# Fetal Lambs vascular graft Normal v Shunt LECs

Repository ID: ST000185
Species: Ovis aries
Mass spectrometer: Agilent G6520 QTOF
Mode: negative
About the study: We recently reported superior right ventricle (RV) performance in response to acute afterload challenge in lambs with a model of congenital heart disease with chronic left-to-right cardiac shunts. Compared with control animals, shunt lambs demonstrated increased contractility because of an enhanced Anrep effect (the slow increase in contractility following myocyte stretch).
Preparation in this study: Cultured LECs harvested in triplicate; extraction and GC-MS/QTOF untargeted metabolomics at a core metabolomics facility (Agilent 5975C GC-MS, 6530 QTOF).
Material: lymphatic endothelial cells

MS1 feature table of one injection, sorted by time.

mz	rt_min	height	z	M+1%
430.774	6.96	1.4e3	-	-
887.339	6.96	1.4e3	-	-
552.582	6.96	1.4e3	-	-
1025.139	6.96	1.3e3	-	-
466.679	6.98	3.2e3	-	-
348.787	6.98	2.5e3	-	-
1001.142	6.98	2.3e3	1	71
1142.032	6.98	2.1e3	-	-
280.969	6.98	2.1e3	-	-
550.666	6.98	2.1e3	-	-
252.894	6.98	1.6e3	-	-
818.370	6.98	1.6e3	-	-
355.816	6.98	1.5e3	-	-
642.523	6.98	1.5e3	-	-
1175.008	6.98	1.4e3	-	-
647.552	6.98	1.3e3	-	-
879.911	7.00	4.6e3	1	28
908.242	7.00	2.5e3	-	-
1029.874	7.00	2.3e3	-	-
248.829	7.00	2.3e3	-	-
352.779	7.00	2.3e3	-	-
732.397	7.00	2.1e3	-	-
464.685	7.00	1.6e3	-	-
821.322	7.00	1.6e3	-	-
146.073	7.00	1.4e3	-	-
388.795	7.00	1.3e3	-	-
978.850	7.00	1.3e3	-	-
582.578	7.01	2.4e3	-	-
201.025	7.03	3.9e3	-	-
374.821	7.05	4.1e3	-	-
1001.155	7.08	2.5e3	-	-
768.354	7.08	1.7e3	-	-
788.345	7.08	1.6e3	-	-
528.623	7.08	1.6e3	-	-
588.561	7.08	1.4e3	-	-
148.984	7.08	1.3e3	-	-
378.871	7.08	1.3e3	-	-
223.022	7.10	1.5e3	-	-
127.002	7.10	1.4e3	-	-
908.374	7.11	1.9e3	-	-
997.154	7.13	2.6e3	-	-
939.209	7.13	2.3e3	-	-
776.365	7.13	1.5e3	-	-
617.486	7.13	1.4e3	-	-
415.768	7.13	1.3e3	-	-
1112.072	7.13	1.2e3	-	-
883.339	7.15	3.5e3	-	-
941.207	7.15	2.7e3	-	-
436.819	7.15	2.3e3	-	-
263.025	7.15	2.3e3	-	-
763.363	7.15	2.1e3	-	-
1031.113	7.15	2.0e3	-	-
589.510	7.15	1.4e3	-	-
733.393	7.15	1.3e3	-	-
1090.060	7.16	2.4e3	-	-
552.695	7.16	1.4e3	-	-
774.366	7.16	1.2e3	-	-
605.934	7.16	1.2e3	-	-
422.795	7.16	1.2e3	-	-
1085.080	7.20	2.5e3	-	-
1120.034	7.20	1.6e3	-	-
589.608	7.20	1.6e3	-	-
1043.660	7.20	1.2e3	-	-
235.003	7.21	3.6e3	-	-
942.196	7.21	2.8e3	-	-
1055.111	7.21	2.3e3	-	-
282.239	7.21	2.0e3	-	-
419.790	7.21	1.7e3	-	-
470.673	7.21	1.7e3	-	-
1084.228	7.23	2.9e3	-	-
765.357	7.25	3.7e3	-	-
1176.008	7.25	2.0e3	-	-
438.815	7.25	2.0e3	-	-
782.901	7.25	1.4e3	-	-
1054.113	7.25	1.3e3	-	-
827.404	7.26	1.6e3	-	-
183.963	7.28	2.4e3	-	-
352.781	7.28	2.3e3	-	-
1173.002	7.28	2.0e3	-	-
608.616	7.28	1.8e3	-	-
706.414	7.28	1.7e3	-	-
707.402	7.28	1.6e3	-	-
301.894	7.28	1.5e3	-	-
591.508	7.28	1.4e3	-	-
855.272	7.30	3.4e3	-	-
1089.063	7.30	2.9e3	-	-
1118.038	7.30	2.6e3	-	-
887.338	7.30	1.8e3	-	-
788.352	7.30	1.7e3	-	-
939.204	7.31	2.5e3	-	-
802.316	7.31	2.1e3	-	-
414.784	7.31	2.0e3	-	-
120.045	7.31	1.9e3	-	-
157.125	7.31	1.6e3	-	-
968.872	7.31	1.5e3	-	-
593.615	7.31	1.4e3	-	-
967.688	7.31	1.3e3	-	-
552.706	7.31	1.3e3	-	-
824.303	7.35	4.0e3	-	-
999.148	7.35	3.6e3	-	-
